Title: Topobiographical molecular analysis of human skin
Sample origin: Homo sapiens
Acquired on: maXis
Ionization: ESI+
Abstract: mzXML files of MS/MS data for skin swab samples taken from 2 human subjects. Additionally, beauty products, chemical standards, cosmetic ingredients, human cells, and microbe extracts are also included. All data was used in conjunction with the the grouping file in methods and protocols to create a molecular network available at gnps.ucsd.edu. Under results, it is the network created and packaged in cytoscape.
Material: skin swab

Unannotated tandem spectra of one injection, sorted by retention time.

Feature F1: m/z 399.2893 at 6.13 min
98.9838  3.56%; 101.0964  6.63%; 105.0328  6.63%; 109.1062  3.72%; 125.0001  5.99%; 163.0739  19.74%; 187.0363  3.40%; 199.0728  97.75%; 200.0739  11.00%; 201.0809  3.72%; 221.1556  4.05%; 225.0829  9.06%; 226.0823  3.72%; 243.0976  7.28%; 255.1314  6.31%; 287.2350  5.18%; 299.1606  100.00%; 300.1667  11.49%; 312.0521  3.72%; 317.2367  4.21%; 342.0999  4.21%; 356.0965  4.05%

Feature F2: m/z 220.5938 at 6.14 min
105.0326  82.81%; 106.0354  15.81%; 139.1166  7.21%; 157.0545  7.90%; 160.8850  7.56%; 160.9904  26.46%; 162.9902  8.25%; 163.0733  25.78%; 169.9990  7.21%; 179.0005  12.37%; 191.0521  8.25%; 195.0552  11.68%; 197.0123  18.90%; 199.0016  8.94%; 200.0593  14.43%; 201.1869  8.59%; 209.0647  100.00%; 209.1151  10.31%; 211.9858  8.25%; 212.1827  7.90%; 218.0728  15.12%; 218.1381  9.28%

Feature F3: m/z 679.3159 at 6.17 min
337.1052  31.74%; 338.1118  4.15%; 365.1361  100.00%; 365.1851  3.51%; 366.1381  22.64%

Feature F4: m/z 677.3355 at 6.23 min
138.0890  4.12%; 142.0778  4.30%; 147.1008  4.66%; 149.0564  10.22%; 163.0772  7.89%; 164.0785  4.30%; 199.1476  4.12%; 221.1416  4.48%; 335.1270  6.63%; 337.1028  71.14%; 338.1044  12.37%; 365.1356  100.00%; 365.2118  6.45%; 366.1399  29.03%; 367.1386  5.02%; 427.1609  4.30%; 433.7034  4.84%; 463.1946  4.30%; 501.3059  5.38%; 673.2870  4.66%; 674.4965  4.84%; 675.5092  4.30%

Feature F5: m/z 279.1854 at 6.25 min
94.0335  7.28%; 105.0715  8.36%; 119.0143  9.09%; 120.9592  9.09%; 121.0261  16.37%; 122.0287  7.64%; 140.0751  7.28%; 149.0232  100.00%; 150.0575  9.82%; 153.1298  7.64%; 161.1313  8.36%; 167.0345  13.09%; 175.1448  8.73%; 178.9196  7.28%; 188.0710  7.28%; 203.0243  8.00%; 209.0691  7.64%; 219.2084  9.82%; 223.0955  9.09%; 243.1778  8.73%; 258.1479  7.64%; 277.1967  8.36%

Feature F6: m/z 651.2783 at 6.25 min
102.0667  4.72%; 161.0591  4.94%; 190.1217  5.17%; 223.1412  5.62%; 271.0486  5.17%; 274.1805  6.29%; 294.1784  5.17%; 320.1857  5.39%; 337.1057  100.00%; 338.1086  32.59%; 339.0095  5.17%; 339.1075  10.78%; 353.1797  5.84%; 357.2005  5.17%; 414.2129  5.62%; 414.2412  6.07%; 440.0367  4.94%; 511.2689  4.94%; 534.6571  5.39%; 549.3866  5.39%; 647.3984  4.94%; 649.3122  7.87%

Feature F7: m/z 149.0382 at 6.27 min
105.0331  66.69%; 121.0268  100.00%; 122.0335  24.46%

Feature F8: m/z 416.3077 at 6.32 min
125.1276  5.80%; 133.0837  16.88%; 141.1132  6.34%; 149.0218  5.54%; 151.0964  25.85%; 183.1142  7.12%; 213.2220  5.54%; 231.2357  5.01%; 233.0807  5.01%; 247.2410  6.07%; 257.2415  5.28%; 263.1202  6.60%; 288.9597  5.01%; 301.2727  5.80%; 312.9450  5.54%; 313.1913  5.28%; 319.2838  100.00%; 320.2839  24.54%; 337.2970  6.60%; 399.3318  6.07%; 401.6636  6.60%; 416.3078  5.28%

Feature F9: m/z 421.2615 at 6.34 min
106.0419  9.47%; 133.0860  7.26%; 211.0894  6.31%; 222.0170  7.89%; 227.1990  5.99%; 239.1525  6.62%; 255.1220  6.94%; 279.2144  6.31%; 295.0926  6.62%; 321.2893  11.67%; 322.2847  5.99%; 325.9368  6.31%; 336.1966  7.57%; 337.1123  8.20%; 341.2671  100.00%; 342.2665  45.75%; 343.2699  4.42%; 367.1789  6.31%; 405.3301  7.26%

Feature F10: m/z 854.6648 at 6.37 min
141.0746  83.30%; 187.1478  83.30%; 253.1440  93.29%; 313.1912  89.96%; 319.0206  79.98%; 331.1733  73.32%; 407.2136  86.63%; 431.8873  76.65%; 454.7602  73.32%; 458.2438  73.32%; 467.1140  76.65%; 502.2365  93.29%; 514.7456  76.65%; 583.2956  79.98%; 604.6064  89.96%; 631.4055  76.65%; 680.7158  79.98%; 706.7478  89.96%; 758.7540  86.63%; 818.9155  100.00%; 838.5602  89.96%; 851.9246  79.98%

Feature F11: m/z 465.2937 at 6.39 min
133.0874  5.33%; 137.1047  3.25%; 177.1104  3.12%; 221.1114  3.25%; 331.2783  3.12%; 367.2855  3.51%; 385.2918  100.00%; 385.9172  3.51%; 386.2945  31.20%; 403.1473  3.12%; 442.2418  3.51%; 447.7490  4.03%; 463.3052  8.19%

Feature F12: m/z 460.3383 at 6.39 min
131.0773  7.97%; 148.0549  7.31%; 155.0987  8.97%; 169.2067  7.97%; 177.1129  7.31%; 191.0605  7.31%; 193.1964  9.30%; 195.1197  32.89%; 199.1587  7.64%; 204.1478  8.31%; 277.2013  7.64%; 342.1911  8.64%; 343.2217  7.64%; 348.1792  8.97%; 356.2017  9.64%; 362.2198  8.31%; 363.3102  100.00%; 364.3137  17.94%; 369.1667  12.95%; 380.3386  18.27%; 428.2752  7.64%; 442.3254  10.30%
